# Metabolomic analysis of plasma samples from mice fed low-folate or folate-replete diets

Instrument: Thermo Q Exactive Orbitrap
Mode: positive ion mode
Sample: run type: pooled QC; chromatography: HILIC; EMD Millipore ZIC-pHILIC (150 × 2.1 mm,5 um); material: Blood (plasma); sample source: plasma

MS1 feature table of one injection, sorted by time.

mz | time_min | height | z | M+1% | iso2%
237.123 | 5.40 | 2.9e5 | - | - | -
439.185 | 5.40 | 2.7e5 | - | - | -
97.076 | 5.40 | 1.2e5 | - | - | -
136.087 | 5.40 | 1.1e5 | - | - | -
178.086 | 5.40 | 1.1e5 | - | - | -
227.139 | 5.40 | 1.1e5 | - | - | -
125.082 | 5.40 | 1.0e5 | - | - | -
96.064 | 5.40 | 9.3e4 | - | - | -
127.050 | 5.40 | 9.3e4 | - | - | -
757.555 | 5.40 | 8.7e4 | - | - | -
294.154 | 5.42 | 7.3e5 | - | - | -
430.302 | 5.42 | 7.3e5 | 1 | 25 | -
121.966 | 5.42 | 3.5e5 | - | - | -
255.134 | 5.42 | 1.7e5 | - | - | -
396.915 | 5.42 | 1.2e5 | - | - | -
123.080 | 5.42 | 1.2e5 | - | - | -
276.144 | 5.42 | 9.7e4 | - | - | -
155.107 | 5.44 | 3.4e5 | - | - | -
148.097 | 5.44 | 3.3e5 | - | - | -
271.166 | 5.44 | 8.1e4 | - | - | -
92.110 | 5.46 | 4.8e5 | - | - | -
126.066 | 5.46 | 2.8e5 | - | - | -
244.111 | 5.46 | 9.1e4 | - | - | -
83.060 | 5.50 | 5.3e5 | - | - | -
456.192 | 5.50 | 1.2e5 | - | - | -
322.847 | 5.52 | 3.5e5 | - | - | -
326.844 | 5.52 | 1.8e5 | - | - | -
130.159 | 5.54 | 5.2e5 | - | - | -
182.027 | 5.54 | 2.0e5 | - | - | -
429.132 | 5.54 | 1.0e5 | - | - | -
102.066 | 5.56 | 9.4e5 | - | - | -
215.035 | 5.56 | 2.0e5 | - | - | -
305.966 | 5.56 | 8.3e4 | - | - | -
140.071 | 5.58 | 1.1e5 | - | - | -
152.949 | 5.60 | 1.1e5 | - | - | -
316.223 | 5.60 | 1.0e5 | - | - | -
303.968 | 5.60 | 1.0e5 | - | - | -
217.033 | 5.60 | 8.2e4 | - | - | -
324.845 | 5.62 | 4.5e5 | - | - | -
86.093 | 5.62 | 1.2e5 | - | - | -
121.072 | 5.64 | 6.9e5 | - | - | -
261.121 | 5.64 | 1.2e5 | - | - | -
193.069 | 5.64 | 1.0e5 | - | - | -
522.379 | 5.64 | 7.9e4 | - | - | -
514.312 | 5.66 | 6.1e5 | 1 | 27 | -
186.185 | 5.66 | 1.4e5 | - | - | -
258.108 | 5.66 | 9.8e4 | - | - | -
145.099 | 5.66 | 9.7e4 | - | - | -
550.411 | 5.66 | 9.2e4 | - | - | -
120.044 | 5.66 | 8.4e4 | - | - | -
221.035 | 5.68 | 3.2e5 | - | - | -
132.109 | 5.68 | 1.8e5 | - | - | -
134.109 | 5.68 | 1.7e5 | - | - | -
144.108 | 5.68 | 1.4e5 | - | - | -
321.042 | 5.68 | 1.3e5 | - | - | -
521.329 | 5.68 | 1.1e5 | - | - | -
228.232 | 5.68 | 9.2e4 | - | - | -
324.110 | 5.68 | 8.6e4 | - | - | -
132.106 | 5.70 | 4.6e5 | - | - | -
235.050 | 5.70 | 2.8e5 | - | - | -
217.068 | 5.70 | 2.6e5 | - | - | -
316.136 | 5.70 | 2.5e5 | - | - | -
231.074 | 5.70 | 2.5e5 | - | - | -
85.028 | 5.70 | 1.8e5 | - | - | -
237.048 | 5.70 | 1.5e5 | - | - | -
223.033 | 5.70 | 1.4e5 | - | - | -
371.217 | 5.70 | 1.2e5 | - | - | -
168.102 | 5.70 | 1.0e5 | - | - | -
295.158 | 5.70 | 9.5e4 | - | - | -
151.112 | 5.70 | 9.2e4 | - | - | -
192.066 | 5.71 | 6.9e5 | - | - | -
173.129 | 5.71 | 3.4e5 | - | - | -
146.118 | 5.71 | 1.5e5 | - | - | -
94.065 | 5.71 | 1.1e5 | - | - | -
399.019 | 5.71 | 9.7e4 | - | - | -
115.123 | 5.71 | 9.2e4 | - | - | -
174.055 | 5.71 | 7.9e4 | - | - | -
138.116 | 5.73 | 6.4e5 | - | - | -
136.076 | 5.73 | 2.7e5 | - | - | -
219.170 | 5.73 | 2.3e5 | - | - | -
735.572 | 5.73 | 1.0e5 | - | - | -
163.087 | 5.73 | 8.7e4 | - | - | -
421.200 | 5.73 | 8.2e4 | - | - | -
146.060 | 5.75 | 1.9e5 | - | - | -
274.201 | 5.75 | 1.3e5 | - | - | -
87.510 | 5.75 | 9.2e4 | - | - | -
97.040 | 5.75 | 8.8e4 | - | - | -
828.549 | 5.75 | 8.1e4 | - | - | -
85.028 | 5.77 | 6.2e5 | - | - | -
370.233 | 5.77 | 3.1e5 | - | - | -
129.066 | 5.77 | 3.0e5 | - | - | -
205.121 | 5.77 | 2.8e5 | - | - | -
86.099 | 5.77 | 2.1e5 | - | - | -
139.113 | 5.77 | 1.1e5 | - | - | -
297.159 | 5.77 | 1.0e5 | - | - | -
86.075 | 5.77 | 9.8e4 | - | - | -
380.173 | 5.77 | 8.3e4 | - | - | -
132.097 | 5.79 | 5.0e5 | - | - | -
145.985 | 5.79 | 3.4e5 | - | - | -
133.099 | 5.79 | 2.8e5 | - | - | -
132.061 | 5.79 | 2.5e5 | - | - | -
116.107 | 5.79 | 2.2e5 | - | - | -
187.058 | 5.79 | 2.0e5 | - | - | -
87.399 | 5.79 | 1.9e5 | - | - | -
301.172 | 5.79 | 1.5e5 | - | - | -
172.097 | 5.79 | 1.3e5 | - | - | -
154.086 | 5.79 | 1.1e5 | - | - | -
228.123 | 5.79 | 1.1e5 | - | - | -
190.107 | 5.81 | 2.4e5 | - | - | -
86.094 | 5.81 | 2.2e5 | - | - | -
132.143 | 5.81 | 2.1e5 | - | - | -
84.508 | 5.81 | 1.2e5 | - | - | -
325.053 | 5.81 | 1.1e5 | - | - | -
85.076 | 5.81 | 1.0e5 | - | - | -
124.039 | 5.81 | 9.6e4 | - | - | -
151.075 | 5.81 | 9.2e4 | - | - | -
370.354 | 5.81 | 7.9e4 | - | - | -
132.098 | 5.83 | 4.1e5 | - | - | -
229.118 | 5.83 | 1.8e5 | - | - | -
127.039 | 5.83 | 1.4e5 | - | - | -
216.098 | 5.83 | 1.1e5 | - | - | -
843.403 | 5.83 | 1.0e5 | - | - | -
393.290 | 5.83 | 1.0e5 | - | - | -
200.092 | 5.83 | 9.9e4 | - | - | -
860.755 | 5.83 | 8.8e4 | 3 | 103 | -
421.322 | 5.83 | 8.3e4 | - | - | -
86.951 | 5.83 | 8.2e4 | - | - | -
835.074 | 5.85 | 8.1e5 | 3 | 127 | -
83.060 | 5.85 | 4.4e5 | - | - | -
204.198 | 5.85 | 2.5e5 | - | - | -
164.071 | 5.85 | 1.6e5 | - | - | -
226.118 | 5.85 | 1.2e5 | - | - | -
422.184 | 5.85 | 1.1e5 | - | - | -
303.071 | 5.87 | 2.7e5 | - | - | -
676.207 | 5.87 | 2.3e5 | 1 | 53 | -
102.091 | 5.87 | 2.3e5 | - | - | -
874.452 | 5.87 | 2.0e5 | - | - | -
240.142 | 5.87 | 1.4e5 | - | - | -
152.071 | 5.87 | 1.1e5 | - | - | -
701.557 | 5.87 | 8.5e4 | - | - | -
115.087 | 5.89 | 1.2e5 | - | - | -
128.954 | 5.89 | 1.2e5 | - | - | -
169.097 | 5.89 | 8.2e4 | - | - | -
212.084 | 5.91 | 2.8e5 | - | - | -
221.092 | 5.91 | 2.4e5 | - | - | -
100.112 | 5.91 | 1.9e5 | - | - | -
204.144 | 5.91 | 1.6e5 | - | - | -
167.101 | 5.91 | 8.5e4 | - | - | -
336.180 | 5.91 | 8.4e4 | - | - | -
77.073 | 5.91 | 8.2e4 | - | - | -
145.050 | 5.93 | 1.0e6 | - | - | -
204.201 | 5.93 | 6.6e5 | - | - | -
204.105 | 5.93 | 2.8e5 | - | - | -
71.085 | 5.93 | 8.8e4 | - | - | -
160.133 | 5.95 | 4.1e5 | - | - | -
102.091 | 5.95 | 3.2e5 | - | - | -
248.170 | 5.95 | 3.2e5 | - | - | -
204.107 | 5.95 | 3.0e5 | - | - | -
836.411 | 5.95 | 2.8e5 | - | - | -
204.155 | 5.95 | 2.2e5 | - | - | -
840.397 | 5.95 | 1.7e5 | - | - | -
189.149 | 5.95 | 1.2e5 | - | - | -
210.113 | 5.95 | 1.1e5 | - | - | -
194.886 | 5.95 | 1.0e5 | - | - | -
195.123 | 5.95 | 1.0e5 | - | - | -
239.149 | 5.95 | 9.8e4 | - | - | -
89.618 | 5.95 | 8.2e4 | - | - | -
174.112 | 5.95 | 8.1e4 | - | - | -
86.032 | 5.95 | 7.9e4 | - | - | -
205.121 | 5.96 | 7.5e5 | - | - | -
186.112 | 5.96 | 4.7e5 | - | - | -
121.028 | 5.96 | 3.9e5 | - | - | -
167.082 | 5.96 | 3.7e5 | - | - | -
313.176 | 5.96 | 2.8e5 | - | - | -
84.508 | 5.96 | 1.1e5 | - | - | -
112.051 | 5.98 | 9.1e5 | - | - | -
172.170 | 5.98 | 8.1e5 | 1 | 12 | -
228.098 | 5.98 | 1.7e5 | - | - | -
167.107 | 5.98 | 1.2e5 | - | - | -
189.087 | 5.98 | 9.9e4 | - | - | -
170.118 | 5.98 | 9.8e4 | - | - | -
275.164 | 5.98 | 9.5e4 | - | - | -
123.040 | 5.98 | 9.5e4 | - | - | -
136.022 | 6.00 | 2.1e5 | - | - | -
614.181 | 6.00 | 2.0e5 | - | - | -
91.971 | 6.00 | 1.7e5 | - | - | -
210.899 | 6.00 | 1.2e5 | - | - | -
226.108 | 6.00 | 1.1e5 | - | - | -
131.053 | 6.00 | 1.1e5 | - | - | -
97.076 | 6.00 | 1.0e5 | - | - | -
116.071 | 6.02 | 8.1e5 | - | - | -
204.136 | 6.02 | 5.4e5 | - | - | -
237.911 | 6.02 | 4.1e5 | - | - | -
102.091 | 6.02 | 3.1e5 | - | - | -
118.077 | 6.02 | 2.7e5 | - | - | -
369.351 | 6.02 | 2.6e5 | - | - | -
92.008 | 6.02 | 2.0e5 | - | - | -
87.399 | 6.02 | 1.8e5 | - | - | -
128.082 | 6.02 | 1.4e5 | - | - | -
136.064 | 6.02 | 9.7e4 | - | - | -
